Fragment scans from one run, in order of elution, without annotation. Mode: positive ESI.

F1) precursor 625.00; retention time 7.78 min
- 84.9603 : 45
- 201.0476 : 42
- 207.0658 : 49
- 265.1079 : 48
- 279.0943 : 41
- 300.2696 : 69
- 302.3052 : 100
- 312.2694 : 52
- 313.1420 : 68
- 329.1370 : 98
- 399.1995 : 75
- 569.2002 : 86
- 597.3614 : 44
- 617.1867 : 32

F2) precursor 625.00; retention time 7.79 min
- 84.9602 : 20
- 105.0342 : 17
- 201.0473 : 21
- 207.0662 : 22
- 265.1078 : 24
- 279.0938 : 20
- 300.2691 : 32
- 302.3042 : 25
- 312.2693 : 22
- 313.1431 : 26
- 329.1371 : 100
- 399.2007 : 27
- 569.2003 : 35
- 597.3617 : 22

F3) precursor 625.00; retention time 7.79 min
- 84.9601 : 11
- 105.0338 : 17
- 155.0858 : 14
- 207.0664 : 13
- 258.2801 : 11
- 265.1075 : 13
- 300.2691 : 17
- 312.2691 : 13
- 313.1445 : 10
- 329.1367 : 100
- 330.1404 : 18
- 399.2003 : 16
- 569.1990 : 17
- 597.3610 : 10

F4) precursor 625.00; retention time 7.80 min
- 84.9600 : 7
- 105.0342 : 16
- 129.0700 : 8
- 155.0856 : 15
- 207.0658 : 9
- 258.2796 : 9
- 265.1073 : 10
- 300.2693 : 12
- 312.2690 : 9
- 327.1416 : 8
- 329.1367 : 100
- 330.1400 : 17
- 399.1999 : 14
- 569.1992 : 12

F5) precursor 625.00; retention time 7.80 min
- 105.0341 : 17
- 128.0624 : 7
- 129.0702 : 8
- 155.0860 : 15
- 207.0662 : 8
- 258.2796 : 7
- 265.1078 : 9
- 300.2691 : 9
- 327.1416 : 8
- 329.1366 : 100
- 330.1397 : 17
- 399.1996 : 15
- 453.1171 : 7
- 569.1987 : 11

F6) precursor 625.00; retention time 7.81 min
- 105.0338 : 17
- 128.0622 : 7
- 129.0698 : 8
- 155.0857 : 14
- 207.0659 : 9
- 265.1077 : 10
- 300.2690 : 10
- 312.2698 : 7
- 327.1425 : 8
- 329.1368 : 100
- 330.1400 : 17
- 399.1996 : 17
- 453.1164 : 9
- 569.1995 : 13

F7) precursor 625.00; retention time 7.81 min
- 105.0340 : 18
- 149.0243 : 11
- 155.0860 : 16
- 207.0661 : 12
- 265.1080 : 15
- 289.1158 : 11
- 300.2694 : 10
- 329.1370 : 100
- 330.1403 : 17
- 399.1991 : 20
- 453.1165 : 13
- 569.1990 : 19
- 601.1320 : 12
- 609.1589 : 9

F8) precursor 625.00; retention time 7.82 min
- 105.0338 : 19
- 149.0237 : 18
- 155.0854 : 17
- 207.0660 : 20
- 265.1076 : 25
- 289.1146 : 28
- 295.1325 : 20
- 329.1361 : 100
- 330.1395 : 18
- 399.1989 : 21
- 413.1239 : 15
- 453.1163 : 20
- 569.1987 : 27
- 601.1322 : 28

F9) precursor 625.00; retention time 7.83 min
- 149.0238 : 32
- 207.0656 : 37
- 215.0922 : 26
- 265.1079 : 45
- 289.1156 : 65
- 295.1324 : 42
- 300.2691 : 25
- 329.1367 : 100
- 399.1993 : 22
- 413.1235 : 29
- 453.1164 : 38
- 567.2738 : 23
- 569.1990 : 43
- 601.1328 : 59

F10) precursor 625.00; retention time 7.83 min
- 149.0238 : 41
- 207.0658 : 53
- 215.0922 : 39
- 265.1078 : 69
- 289.1151 : 100
- 295.1324 : 65
- 300.2696 : 31
- 329.1372 : 61
- 413.1241 : 38
- 453.1164 : 50
- 567.2746 : 36
- 569.1984 : 48
- 601.1330 : 80
- 609.1584 : 29

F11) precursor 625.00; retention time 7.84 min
- 149.0238 : 40
- 207.0656 : 53
- 215.0922 : 43
- 265.1078 : 68
- 289.1152 : 100
- 295.1323 : 66
- 300.2693 : 32
- 329.1362 : 28
- 413.1240 : 31
- 453.1156 : 46
- 567.2751 : 38
- 569.1970 : 44
- 601.1316 : 58
- 609.1573 : 31

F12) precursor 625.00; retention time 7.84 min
- 149.0239 : 39
- 207.0659 : 51
- 215.0918 : 39
- 265.1077 : 65
- 289.1151 : 100
- 295.1321 : 65
- 300.2692 : 29
- 312.2693 : 26
- 453.1162 : 40
- 567.2753 : 37
- 569.1980 : 40
- 573.1742 : 30
- 601.1326 : 39
- 609.1585 : 40

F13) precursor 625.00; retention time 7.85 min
- 149.0238 : 37
- 207.0662 : 50
- 215.0920 : 41
- 265.1081 : 66
- 289.1154 : 100
- 295.1325 : 69
- 300.2693 : 32
- 329.1372 : 38
- 453.1164 : 35
- 489.2265 : 27
- 567.2758 : 36
- 569.1987 : 50
- 573.1753 : 39
- 609.1591 : 48

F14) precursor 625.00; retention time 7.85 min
- 149.0239 : 44
- 201.0471 : 34
- 207.0662 : 55
- 215.0921 : 41
- 265.1081 : 71
- 289.1152 : 100
- 295.1318 : 72
- 300.2695 : 39
- 329.1366 : 98
- 563.3770 : 41
- 567.2748 : 34
- 569.1983 : 72
- 573.1741 : 43
- 609.1586 : 64

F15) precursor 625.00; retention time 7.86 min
- 149.0239 : 23
- 155.0854 : 20
- 207.0659 : 29
- 265.1072 : 32
- 279.0943 : 19
- 289.1152 : 52
- 295.1322 : 33
- 300.2693 : 21
- 329.1368 : 100
- 330.1401 : 19
- 563.3768 : 28
- 569.1985 : 43
- 573.1743 : 24
- 609.1591 : 43

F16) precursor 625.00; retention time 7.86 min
- 149.0239 : 15
- 155.0854 : 21
- 159.0446 : 15
- 207.0662 : 19
- 265.1082 : 21
- 289.1156 : 28
- 295.1327 : 21
- 300.2693 : 15
- 329.1370 : 100
- 330.1411 : 21
- 563.3777 : 24
- 569.1995 : 31
- 573.1742 : 15
- 609.1592 : 32

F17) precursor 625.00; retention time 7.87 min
- 128.0620 : 11
- 149.0242 : 11
- 155.0862 : 19
- 159.0443 : 14
- 207.0660 : 15
- 265.1077 : 14
- 289.1155 : 19
- 295.1317 : 14
- 300.2692 : 12
- 329.1367 : 100
- 330.1400 : 18
- 563.3770 : 22
- 569.1987 : 25
- 609.1592 : 27

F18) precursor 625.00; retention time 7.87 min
- 155.0862 : 20
- 159.0447 : 14
- 207.0662 : 14
- 265.1076 : 13
- 289.1154 : 17
- 295.1327 : 12
- 297.1858 : 14
- 300.2700 : 13
- 329.1371 : 100
- 330.1409 : 18
- 399.2010 : 17
- 563.3769 : 30
- 569.1989 : 28
- 609.1590 : 28

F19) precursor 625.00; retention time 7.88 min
- 155.0858 : 19
- 207.0662 : 19
- 265.1080 : 16
- 279.0940 : 13
- 289.1150 : 15
- 297.1856 : 18
- 300.2696 : 15
- 329.1370 : 100
- 330.1411 : 18
- 399.1998 : 30
- 409.1838 : 17
- 563.3776 : 46
- 569.1995 : 40
- 609.1588 : 39

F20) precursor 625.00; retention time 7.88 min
- 155.0860 : 20
- 207.0661 : 29
- 265.1084 : 24
- 289.1155 : 20
- 297.1856 : 24
- 300.2698 : 25
- 329.1370 : 100
- 399.2000 : 58
- 409.1843 : 78
- 563.3779 : 93
- 564.3806 : 24
- 569.1998 : 75
- 609.1588 : 71
- 610.1638 : 22

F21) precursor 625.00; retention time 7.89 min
- 207.0656 : 20
- 265.1079 : 15
- 300.2701 : 14
- 329.1371 : 31
- 399.1999 : 31
- 401.1739 : 20
- 409.1838 : 100
- 410.1867 : 22
- 563.3776 : 68
- 564.3812 : 19
- 569.1997 : 53
- 570.2029 : 15
- 609.1588 : 48
- 610.1619 : 13

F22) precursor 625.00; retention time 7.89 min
- 207.0661 : 12
- 265.1082 : 9
- 300.2697 : 8
- 329.1370 : 8
- 399.1995 : 13
- 401.1736 : 18
- 409.1833 : 100
- 410.1871 : 20
- 563.3776 : 48
- 564.3811 : 13
- 569.1999 : 34
- 570.2026 : 9
- 609.1585 : 29
- 610.1631 : 8

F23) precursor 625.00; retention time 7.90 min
- 203.1069 : 7
- 207.0663 : 8
- 265.1084 : 7
- 300.2701 : 6
- 399.2001 : 6
- 401.1738 : 16
- 409.1837 : 100
- 410.1873 : 20
- 563.3781 : 41
- 564.3811 : 12
- 569.2006 : 28
- 570.2034 : 8
- 609.1595 : 21
- 610.1625 : 6

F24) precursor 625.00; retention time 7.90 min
- 203.1077 : 7
- 207.0661 : 8
- 265.1080 : 6
- 300.2698 : 5
- 314.2856 : 5
- 401.1731 : 13
- 409.1834 : 100
- 410.1868 : 19
- 563.3776 : 43
- 564.3809 : 12
- 569.2003 : 26
- 570.2036 : 8
- 609.1586 : 17
- 610.1630 : 5

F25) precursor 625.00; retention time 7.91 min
- 149.0241 : 5
- 203.1072 : 7
- 207.0666 : 8
- 265.1082 : 7
- 300.2693 : 5
- 401.1734 : 11
- 409.1833 : 100
- 410.1867 : 20
- 563.3779 : 57
- 564.3809 : 16
- 569.2001 : 31
- 570.2039 : 9
- 609.1585 : 17
- 610.1619 : 5

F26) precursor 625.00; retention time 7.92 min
- 149.0237 : 7
- 207.0658 : 10
- 265.1078 : 9
- 300.2692 : 7
- 314.2850 : 7
- 401.1737 : 9
- 409.1834 : 100
- 410.1866 : 20
- 563.3777 : 89
- 564.3806 : 25
- 569.2003 : 42
- 570.2037 : 12
- 609.1588 : 21
- 610.1625 : 7

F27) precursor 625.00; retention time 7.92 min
- 149.0235 : 7
- 207.0661 : 10
- 265.1081 : 8
- 300.2694 : 6
- 312.2697 : 6
- 314.2846 : 6
- 409.1833 : 64
- 410.1866 : 12
- 563.3776 : 100
- 564.3807 : 29
- 569.2004 : 40
- 570.2044 : 11
- 609.1589 : 19
- 610.1628 : 6

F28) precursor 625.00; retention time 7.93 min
- 149.0240 : 5
- 207.0658 : 8
- 265.1080 : 6
- 279.0946 : 5
- 300.2695 : 5
- 314.2849 : 7
- 409.1839 : 44
- 410.1871 : 9
- 563.3777 : 100
- 564.3810 : 29
- 565.3834 : 6
- 569.2004 : 31
- 570.2042 : 8
- 609.1584 : 15

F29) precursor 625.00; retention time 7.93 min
- 149.0245 : 4
- 203.1076 : 4
- 207.0661 : 6
- 265.1082 : 5
- 300.2693 : 4
- 314.2854 : 6
- 409.1844 : 53
- 410.1879 : 11
- 563.3779 : 100
- 564.3810 : 29
- 565.3825 : 5
- 569.2006 : 24
- 570.2046 : 6
- 609.1595 : 12

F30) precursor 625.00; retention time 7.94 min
- 203.1074 : 6
- 207.0663 : 5
- 242.1560 : 5
- 265.1082 : 4
- 302.2853 : 4
- 314.2848 : 5
- 409.1842 : 73
- 410.1878 : 15
- 563.3778 : 100
- 564.3810 : 27
- 565.3839 : 6
- 569.2005 : 17
- 570.2037 : 4
- 609.1587 : 8

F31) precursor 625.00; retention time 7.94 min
- 203.1077 : 8
- 207.0663 : 4
- 242.1547 : 5
- 263.1292 : 5
- 302.2853 : 4
- 314.2852 : 5
- 409.1844 : 94
- 410.1877 : 18
- 563.3777 : 100
- 564.3808 : 27
- 565.3833 : 6
- 569.2003 : 13
- 607.4050 : 4
- 609.1589 : 6

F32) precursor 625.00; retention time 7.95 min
- 175.1133 : 4
- 203.1072 : 9
- 242.1550 : 5
- 263.1285 : 5
- 314.2849 : 5
- 409.1842 : 100
- 410.1874 : 20
- 411.1917 : 4
- 563.3773 : 100
- 564.3804 : 28
- 565.3827 : 6
- 569.2001 : 11
- 607.4044 : 4
- 609.1584 : 4

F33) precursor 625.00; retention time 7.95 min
- 203.1077 : 8
- 207.0658 : 4
- 242.1547 : 4
- 263.1286 : 4
- 314.2844 : 4
- 401.1734 : 4
- 409.1839 : 90
- 410.1872 : 18
- 411.1945 : 6
- 563.3773 : 100
- 564.3805 : 28
- 565.3831 : 6
- 569.2003 : 11
- 607.4023 : 4

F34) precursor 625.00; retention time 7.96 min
- 203.1074 : 6
- 207.0661 : 5
- 214.2172 : 4
- 314.2853 : 4
- 401.1729 : 7
- 409.1839 : 67
- 410.1873 : 13
- 411.1982 : 14
- 563.3772 : 100
- 564.3806 : 28
- 565.3832 : 6
- 569.2002 : 10
- 601.1312 : 4
- 607.4036 : 5

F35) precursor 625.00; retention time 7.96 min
- 149.0237 : 5
- 207.0656 : 6
- 214.2172 : 6
- 401.1733 : 10
- 409.1841 : 43
- 410.1875 : 8
- 411.1993 : 34
- 412.2033 : 7
- 563.3774 : 100
- 564.3802 : 27
- 565.3830 : 6
- 569.2003 : 9
- 601.1323 : 10
- 607.4035 : 5

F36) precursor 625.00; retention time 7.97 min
- 149.0242 : 8
- 207.0658 : 9
- 214.2172 : 8
- 229.0482 : 6
- 401.1730 : 10
- 409.1839 : 22
- 411.1998 : 79
- 412.2033 : 16
- 563.3776 : 100
- 564.3808 : 28
- 565.3832 : 6
- 569.2009 : 7
- 601.1326 : 17
- 607.4036 : 6

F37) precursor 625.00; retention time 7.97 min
- 149.0240 : 8
- 177.1276 : 5
- 205.1228 : 7
- 207.0660 : 9
- 229.0476 : 5
- 265.1446 : 6
- 401.1732 : 6
- 409.1842 : 9
- 411.1996 : 100
- 412.2029 : 21
- 563.3772 : 71
- 564.3804 : 20
- 601.1320 : 18
- 602.1351 : 5

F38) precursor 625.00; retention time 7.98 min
- 149.0238 : 9
- 177.1277 : 6
- 205.1228 : 9
- 207.0660 : 10
- 229.0478 : 7
- 265.1442 : 8
- 409.1837 : 5
- 411.2002 : 100
- 412.2043 : 15
- 563.3770 : 60
- 564.3806 : 17
- 601.1320 : 23
- 602.1357 : 7
- 607.4035 : 5

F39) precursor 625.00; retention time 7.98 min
- 149.0240 : 8
- 177.1282 : 5
- 205.1231 : 8
- 207.0660 : 10
- 229.0479 : 6
- 265.1446 : 7
- 411.1996 : 100
- 412.2013 : 17
- 437.1945 : 7
- 563.3776 : 42
- 564.3809 : 12
- 601.1324 : 22
- 602.1365 : 7
- 607.4035 : 4

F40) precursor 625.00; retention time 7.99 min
- 119.0860 : 4
- 149.0240 : 7
- 177.1277 : 5
- 205.1233 : 6
- 207.0659 : 9
- 229.0480 : 6
- 265.1443 : 6
- 411.1994 : 100
- 412.2040 : 17
- 437.1944 : 16
- 563.3776 : 32
- 564.3806 : 9
- 601.1323 : 22
- 602.1365 : 7

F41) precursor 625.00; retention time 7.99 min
- 119.0860 : 13
- 149.0238 : 10
- 205.1230 : 7
- 207.0659 : 13
- 229.0478 : 7
- 265.1446 : 7
- 411.2000 : 100
- 412.2029 : 22
- 437.1941 : 50
- 438.1977 : 12
- 563.3773 : 41
- 564.3806 : 12
- 601.1324 : 30
- 602.1360 : 10

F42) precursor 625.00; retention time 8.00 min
- 119.0860 : 26
- 149.0237 : 11
- 205.1227 : 7
- 207.0658 : 14
- 229.0476 : 8
- 409.1838 : 12
- 411.1997 : 100
- 412.2029 : 21
- 437.1941 : 98
- 438.1975 : 25
- 563.3774 : 44
- 564.3809 : 12
- 601.1322 : 32
- 602.1354 : 10

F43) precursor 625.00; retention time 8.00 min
- 119.0859 : 27
- 149.0236 : 7
- 207.0657 : 9
- 409.1838 : 15
- 411.1993 : 70
- 412.2024 : 14
- 437.1940 : 100
- 438.1976 : 26
- 453.1675 : 7
- 563.3773 : 31
- 564.3802 : 9
- 601.1319 : 20
- 602.1353 : 6
- 607.4032 : 5

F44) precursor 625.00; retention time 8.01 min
- 119.0860 : 26
- 149.0236 : 5
- 205.1226 : 5
- 207.0656 : 7
- 409.1842 : 18
- 411.1996 : 70
- 412.2029 : 14
- 437.1941 : 100
- 438.1978 : 26
- 453.1681 : 7
- 563.3771 : 25
- 564.3799 : 7
- 601.1323 : 15
- 607.4027 : 5

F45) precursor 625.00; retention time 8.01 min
- 119.0860 : 24
- 205.1227 : 6
- 207.0658 : 5
- 265.1450 : 6
- 409.1840 : 22
- 411.1997 : 91
- 412.2028 : 19
- 437.1941 : 100
- 438.1977 : 25
- 453.1682 : 6
- 563.3772 : 24
- 564.3809 : 7
- 601.1324 : 11
- 607.4033 : 5

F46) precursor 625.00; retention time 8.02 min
- 119.0859 : 14
- 177.1276 : 6
- 205.1229 : 7
- 265.1441 : 6
- 409.1841 : 19
- 411.1997 : 100
- 412.2028 : 21
- 437.1940 : 65
- 438.1974 : 16
- 453.1693 : 4
- 563.3772 : 18
- 564.3806 : 5
- 601.1318 : 5
- 607.4033 : 5

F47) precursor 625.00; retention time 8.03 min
- 119.0858 : 7
- 177.1273 : 6
- 205.1227 : 7
- 265.1441 : 6
- 314.2845 : 4
- 409.1835 : 13
- 411.1998 : 100
- 411.4048 : 4
- 412.2028 : 23
- 413.2052 : 4
- 437.1938 : 33
- 438.1973 : 8
- 563.3773 : 12
- 607.4027 : 4

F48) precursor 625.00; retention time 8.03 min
- 119.0858 : 3
- 177.1278 : 6
- 205.1232 : 8
- 265.1446 : 6
- 314.2850 : 4
- 409.1846 : 8
- 411.1992 : 100
- 412.2029 : 19
- 413.2024 : 3
- 435.1058 : 4
- 437.1946 : 13
- 563.3771 : 7

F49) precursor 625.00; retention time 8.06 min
- 177.1275 : 6
- 205.1225 : 7
- 265.1440 : 5
- 314.2842 : 4
- 411.1994 : 100
- 411.4043 : 4
- 412.2027 : 21
- 437.1942 : 10

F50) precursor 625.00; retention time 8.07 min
- 84.9601 : 3
- 177.1274 : 5
- 201.0470 : 3
- 205.1230 : 7
- 265.1440 : 5
- 268.2640 : 10
- 279.0941 : 3
- 314.2849 : 5
- 399.1996 : 3
- 411.1996 : 100
- 411.4048 : 3
- 412.2035 : 20
- 437.1942 : 9

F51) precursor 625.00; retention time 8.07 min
- 177.1277 : 6
- 205.1230 : 7
- 265.1444 : 5
- 268.2643 : 17
- 269.2682 : 3
- 314.2853 : 4
- 411.1998 : 100
- 411.4051 : 4
- 412.2030 : 21
- 413.2054 : 3
- 437.1937 : 4

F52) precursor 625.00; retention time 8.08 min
- 177.1277 : 7
- 205.1226 : 7
- 265.1444 : 5
- 268.2643 : 19
- 269.2674 : 3
- 411.1998 : 100
- 411.4047 : 4
- 412.2029 : 22
- 413.2056 : 3

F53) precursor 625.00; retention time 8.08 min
- 177.1274 : 7
- 205.1228 : 8
- 265.1441 : 6
- 268.2641 : 16
- 411.1988 : 100
- 412.2021 : 17
- 413.2059 : 4

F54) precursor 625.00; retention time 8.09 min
- 177.1278 : 6
- 205.1230 : 7
- 265.1441 : 5
- 268.2644 : 10
- 411.1993 : 100
- 412.2014 : 18

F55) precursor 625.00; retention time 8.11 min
- 84.9604 : 5
- 201.0470 : 4
- 207.0661 : 4
- 265.1071 : 5
- 265.1449 : 4
- 279.0934 : 4
- 302.2855 : 3
- 314.2850 : 6
- 326.2858 : 4
- 409.1838 : 9
- 411.1994 : 100
- 412.2029 : 19
- 561.3621 : 10
- 563.3748 : 3

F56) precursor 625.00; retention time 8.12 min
- 84.9600 : 7
- 149.0239 : 5
- 201.0473 : 6
- 207.0657 : 6
- 265.1081 : 14
- 279.0936 : 6
- 302.2856 : 6
- 314.2845 : 9
- 326.2850 : 6
- 409.1842 : 15
- 411.1995 : 100
- 412.2028 : 20
- 561.3614 : 15
- 563.3754 : 6

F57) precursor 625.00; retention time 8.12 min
- 84.9602 : 11
- 201.0471 : 9
- 207.0654 : 14
- 255.2323 : 13
- 265.1076 : 33
- 279.0945 : 9
- 302.2848 : 9
- 314.2846 : 15
- 326.2845 : 9
- 409.1842 : 23
- 411.1994 : 100
- 412.2024 : 18
- 561.3615 : 23
- 563.3757 : 9

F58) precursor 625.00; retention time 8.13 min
- 84.9600 : 14
- 149.0240 : 14
- 207.0659 : 21
- 255.2320 : 22
- 265.1079 : 66
- 279.0940 : 14
- 302.2851 : 13
- 314.2845 : 20
- 326.2852 : 13
- 401.1726 : 17
- 409.1833 : 31
- 411.1989 : 100
- 412.2021 : 19
- 561.3604 : 33

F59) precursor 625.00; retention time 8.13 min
- 84.9604 : 14
- 149.0237 : 15
- 201.0470 : 12
- 207.0659 : 24
- 255.2321 : 22
- 265.1078 : 72
- 279.0935 : 15
- 302.2848 : 13
- 314.2842 : 20
- 401.1725 : 35
- 409.1840 : 29
- 411.1990 : 100
- 412.2025 : 20
- 561.3610 : 30

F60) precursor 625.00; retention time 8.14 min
- 84.9601 : 9
- 149.0241 : 10
- 207.0655 : 16
- 255.2321 : 12
- 265.1078 : 48
- 279.0935 : 9
- 302.2843 : 9
- 314.2847 : 15
- 401.1728 : 35
- 402.1762 : 9
- 409.1838 : 19
- 411.1993 : 100
- 412.2033 : 20
- 561.3610 : 22

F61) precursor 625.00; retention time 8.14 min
- 84.9596 : 6
- 149.0234 : 5
- 201.0470 : 6
- 207.0654 : 9
- 265.1079 : 27
- 279.0934 : 6
- 302.2841 : 5
- 314.2847 : 9
- 401.1727 : 26
- 402.1763 : 6
- 409.1833 : 11
- 411.1995 : 100
- 412.2030 : 20
- 561.3608 : 12

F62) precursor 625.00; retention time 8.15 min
- 84.9602 : 5
- 177.1274 : 4
- 205.1225 : 5
- 207.0663 : 7
- 265.1076 : 17
- 302.2846 : 4
- 314.2853 : 8
- 326.2847 : 4
- 401.1728 : 18
- 402.1768 : 5
- 409.1846 : 9
- 411.1997 : 100
- 412.2032 : 20
- 561.3610 : 9

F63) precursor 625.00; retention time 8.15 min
- 84.9602 : 4
- 177.1276 : 4
- 201.0467 : 4
- 205.1227 : 5
- 207.0660 : 6
- 265.1079 : 14
- 279.0943 : 4
- 302.2853 : 4
- 314.2848 : 7
- 401.1730 : 12
- 409.1842 : 8
- 411.1996 : 100
- 412.2032 : 20
- 561.3605 : 7

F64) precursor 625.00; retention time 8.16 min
- 84.9599 : 4
- 201.0470 : 4
- 205.1221 : 4
- 207.0654 : 7
- 265.1078 : 15
- 279.0932 : 4
- 302.2854 : 4
- 314.2848 : 7
- 326.2850 : 4
- 401.1733 : 8
- 409.1839 : 8
- 411.1994 : 100
- 412.2028 : 20
- 561.3605 : 7

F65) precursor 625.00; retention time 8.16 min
- 84.9602 : 5
- 149.0238 : 4
- 201.0465 : 5
- 207.0655 : 7
- 265.1080 : 17
- 279.0939 : 5
- 302.2853 : 5
- 314.2846 : 7
- 326.2844 : 5
- 401.1735 : 4
- 409.1839 : 8
- 411.1992 : 100
- 412.2030 : 20
- 561.3621 : 7

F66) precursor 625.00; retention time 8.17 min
- 84.9597 : 6
- 201.0470 : 6
- 207.0659 : 8
- 265.1079 : 16
- 279.0940 : 6
- 302.2845 : 5
- 314.2848 : 8
- 326.2849 : 5
- 409.1837 : 8
- 411.1994 : 100
- 412.2033 : 20
- 420.2731 : 4
- 495.2720 : 5
- 561.3608 : 7

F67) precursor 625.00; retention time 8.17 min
- 84.9600 : 7
- 201.0469 : 6
- 207.0657 : 7
- 265.1078 : 15
- 279.0933 : 6
- 302.2851 : 5
- 314.2841 : 9
- 316.2996 : 5
- 326.2838 : 6
- 409.1834 : 7
- 411.1992 : 100
- 412.2023 : 19
- 495.2727 : 6
- 561.3599 : 6

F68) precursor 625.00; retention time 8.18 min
- 84.9600 : 8
- 201.0466 : 7
- 207.0664 : 9
- 265.1075 : 17
- 279.0930 : 6
- 302.2842 : 6
- 314.2839 : 10
- 316.3000 : 6
- 326.2840 : 7
- 401.1732 : 7
- 409.1845 : 8
- 411.1992 : 100
- 412.2025 : 20
- 495.2708 : 6

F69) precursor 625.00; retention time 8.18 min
- 84.9603 : 10
- 201.0466 : 9
- 207.0655 : 11
- 265.1079 : 21
- 279.0943 : 10
- 302.2848 : 7
- 314.2848 : 13
- 316.3008 : 6
- 326.2845 : 8
- 401.1727 : 20
- 409.1844 : 9
- 411.1994 : 100
- 412.2028 : 19
- 423.2002 : 6

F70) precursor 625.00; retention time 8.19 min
- 84.9602 : 12
- 201.0471 : 10
- 207.0655 : 12
- 265.1075 : 27
- 279.0941 : 10
- 302.2843 : 8
- 314.2844 : 16
- 326.2844 : 11
- 401.1725 : 52
- 402.1759 : 13
- 409.1840 : 13
- 411.1994 : 100
- 412.2029 : 18
- 423.2019 : 8

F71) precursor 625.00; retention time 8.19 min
- 84.9599 : 12
- 201.0470 : 11
- 207.0658 : 13
- 265.1078 : 28
- 279.0945 : 12
- 302.2846 : 10
- 314.2843 : 17
- 326.2855 : 12
- 401.1728 : 100
- 402.1766 : 25
- 409.1845 : 13
- 411.1991 : 94
- 412.2027 : 19
- 423.2001 : 11

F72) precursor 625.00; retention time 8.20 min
- 84.9598 : 9
- 91.0544 : 9
- 201.0472 : 8
- 207.0653 : 8
- 265.1074 : 16
- 279.0937 : 8
- 304.3000 : 11
- 314.2845 : 13
- 326.2846 : 8
- 401.1725 : 100
- 402.1766 : 24
- 409.1837 : 9
- 411.1993 : 61
- 412.2030 : 11

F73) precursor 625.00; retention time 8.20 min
- 84.9601 : 7
- 91.0545 : 13
- 201.0465 : 6
- 207.0661 : 7
- 212.2375 : 10
- 265.1078 : 10
- 279.0937 : 7
- 304.3006 : 21
- 314.2849 : 10
- 326.2847 : 7
- 401.1728 : 100
- 402.1764 : 24
- 411.1991 : 49
- 412.2020 : 10

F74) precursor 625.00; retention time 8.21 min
- 84.9599 : 7
- 91.0545 : 16
- 201.0467 : 7
- 212.2375 : 15
- 265.1077 : 8
- 279.0935 : 7
- 304.3001 : 29
- 314.2847 : 10
- 326.2849 : 6
- 337.2343 : 7
- 401.1725 : 100
- 402.1758 : 23
- 411.1992 : 50
- 412.2023 : 10

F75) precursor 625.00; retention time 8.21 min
- 84.9599 : 8
- 91.0545 : 20
- 201.0470 : 8
- 212.2379 : 18
- 279.0933 : 8
- 304.3005 : 36
- 305.3038 : 8
- 314.2848 : 12
- 326.2855 : 8
- 337.2351 : 10
- 401.1722 : 100
- 402.1761 : 25
- 411.1988 : 62
- 412.2025 : 11

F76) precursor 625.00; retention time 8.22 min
- 84.9602 : 12
- 91.0543 : 20
- 201.0467 : 9
- 212.2373 : 18
- 279.0933 : 10
- 304.3001 : 37
- 314.2846 : 14
- 326.2840 : 10
- 337.2358 : 12
- 401.1720 : 100
- 402.1755 : 24
- 411.1986 : 88
- 412.2014 : 16
- 437.1938 : 9

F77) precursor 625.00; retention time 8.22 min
- 84.9597 : 11
- 91.0546 : 16
- 201.0468 : 9
- 212.2372 : 11
- 279.0937 : 9
- 304.3001 : 24
- 314.2845 : 15
- 326.2848 : 9
- 337.2352 : 8
- 401.1722 : 76
- 402.1757 : 19
- 411.1987 : 100
- 412.2030 : 20
- 437.1938 : 16

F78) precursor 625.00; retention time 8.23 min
- 84.9602 : 10
- 91.0545 : 10
- 201.0472 : 9
- 279.0931 : 9
- 302.2847 : 6
- 304.2999 : 13
- 314.2845 : 14
- 326.2845 : 8
- 328.2995 : 6
- 401.1726 : 63
- 402.1767 : 15
- 411.1991 : 100
- 412.2030 : 19
- 437.1936 : 19

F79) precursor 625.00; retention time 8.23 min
- 84.9600 : 9
- 91.0548 : 7
- 201.0469 : 8
- 279.0945 : 9
- 302.2849 : 6
- 304.3010 : 7
- 314.2847 : 13
- 326.2848 : 8
- 339.1809 : 8
- 401.1727 : 62
- 402.1758 : 15
- 411.1991 : 100
- 412.2027 : 19
- 437.1942 : 17

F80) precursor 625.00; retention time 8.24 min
- 84.9599 : 10
- 201.0466 : 8
- 279.0931 : 9
- 302.2841 : 6
- 314.2851 : 12
- 316.3002 : 6
- 326.2841 : 7
- 337.1046 : 7
- 339.1797 : 10
- 401.1720 : 63
- 402.1758 : 15
- 411.1993 : 100
- 412.2025 : 20
- 437.1940 : 14

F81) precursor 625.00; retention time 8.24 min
- 84.9602 : 10
- 201.0470 : 9
- 279.0934 : 10
- 302.2844 : 6
- 314.2842 : 14
- 316.3001 : 6
- 326.2841 : 9
- 337.1054 : 15
- 339.1790 : 12
- 401.1722 : 60
- 402.1755 : 13
- 411.1993 : 100
- 412.2023 : 19
- 437.1940 : 10

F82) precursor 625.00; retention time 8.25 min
- 84.9598 : 11
- 201.0467 : 11
- 279.0948 : 12
- 302.2854 : 7
- 314.2851 : 16
- 316.3000 : 8
- 326.2841 : 10
- 328.2998 : 8
- 337.1053 : 27
- 339.1802 : 14
- 401.1729 : 47
- 402.1772 : 12
- 411.1996 : 100
- 412.2037 : 21

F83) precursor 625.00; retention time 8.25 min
- 84.9602 : 13
- 201.0468 : 12
- 279.0943 : 14
- 302.2858 : 8
- 314.2844 : 18
- 316.2996 : 8
- 326.2835 : 9
- 328.3002 : 9
- 337.1050 : 39
- 339.1798 : 11
- 401.1727 : 36
- 402.1762 : 8
- 411.1992 : 100
- 412.2032 : 21

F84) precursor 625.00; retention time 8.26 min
- 84.9597 : 12
- 201.0462 : 12
- 279.0932 : 13
- 302.2855 : 8
- 314.2845 : 16
- 316.2989 : 8
- 326.2844 : 10
- 328.3002 : 9
- 337.1051 : 37
- 339.1798 : 8
- 401.1727 : 34
- 402.1758 : 8
- 411.1990 : 100
- 412.2021 : 20

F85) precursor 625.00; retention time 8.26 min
- 84.9600 : 11
- 163.1118 : 5
- 201.0466 : 10
- 279.0940 : 10
- 302.2838 : 7
- 314.2842 : 14
- 316.3001 : 8
- 326.2844 : 9
- 328.2999 : 9
- 337.1055 : 29
- 401.1722 : 51
- 402.1756 : 12
- 411.1991 : 100
- 412.2025 : 19

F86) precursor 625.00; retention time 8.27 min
- 84.9600 : 11
- 201.0466 : 10
- 279.0937 : 10
- 302.2841 : 6
- 314.2844 : 15
- 316.3000 : 7
- 326.2838 : 10
- 328.2993 : 10
- 337.1049 : 20
- 337.2351 : 10
- 401.1721 : 89
- 402.1759 : 22
- 411.1990 : 100
- 412.2023 : 20

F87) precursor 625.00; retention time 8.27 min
- 84.9600 : 9
- 201.0470 : 7
- 279.0942 : 8
- 302.2849 : 5
- 314.2847 : 10
- 316.3006 : 6
- 326.2845 : 7
- 328.2999 : 7
- 337.1055 : 9
- 337.2355 : 11
- 401.1728 : 100
- 402.1767 : 25
- 411.1994 : 63
- 412.2031 : 13

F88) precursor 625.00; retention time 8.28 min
- 84.9601 : 7
- 201.0465 : 7
- 279.0935 : 7
- 302.2851 : 4
- 314.2841 : 9
- 316.3003 : 5
- 326.2841 : 7
- 328.3000 : 7
- 337.2345 : 11
- 339.1793 : 4
- 401.1719 : 100
- 402.1758 : 25
- 411.1988 : 39
- 412.2024 : 8

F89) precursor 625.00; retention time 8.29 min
- 84.9600 : 8
- 201.0475 : 7
- 279.0937 : 7
- 302.2846 : 5
- 314.2842 : 9
- 316.3004 : 5
- 326.2842 : 6
- 328.3003 : 7
- 337.2352 : 10
- 339.1792 : 6
- 401.1722 : 100
- 402.1758 : 24
- 411.1990 : 29
- 412.2034 : 5

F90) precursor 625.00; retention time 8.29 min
- 84.9601 : 10
- 201.0472 : 9
- 279.0937 : 10
- 302.2834 : 5
- 314.2846 : 11
- 316.2990 : 6
- 326.2850 : 8
- 328.3001 : 10
- 337.2354 : 11
- 339.1787 : 7
- 401.1725 : 100
- 402.1757 : 23
- 411.1992 : 26
- 497.2366 : 9

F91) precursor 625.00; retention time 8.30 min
- 84.9602 : 16
- 201.0468 : 12
- 210.0866 : 9
- 279.0935 : 13
- 314.2842 : 17
- 316.3001 : 10
- 326.2842 : 13
- 328.3000 : 17
- 337.2358 : 11
- 339.1785 : 11
- 401.1726 : 100
- 402.1759 : 24
- 411.1994 : 39
- 497.2365 : 18

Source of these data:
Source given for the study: cover crops
Study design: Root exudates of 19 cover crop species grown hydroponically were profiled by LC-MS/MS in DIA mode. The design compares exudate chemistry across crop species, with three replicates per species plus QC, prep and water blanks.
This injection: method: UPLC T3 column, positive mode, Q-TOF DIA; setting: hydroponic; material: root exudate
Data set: CoverCrop RootExudates LCMS/MS DIA
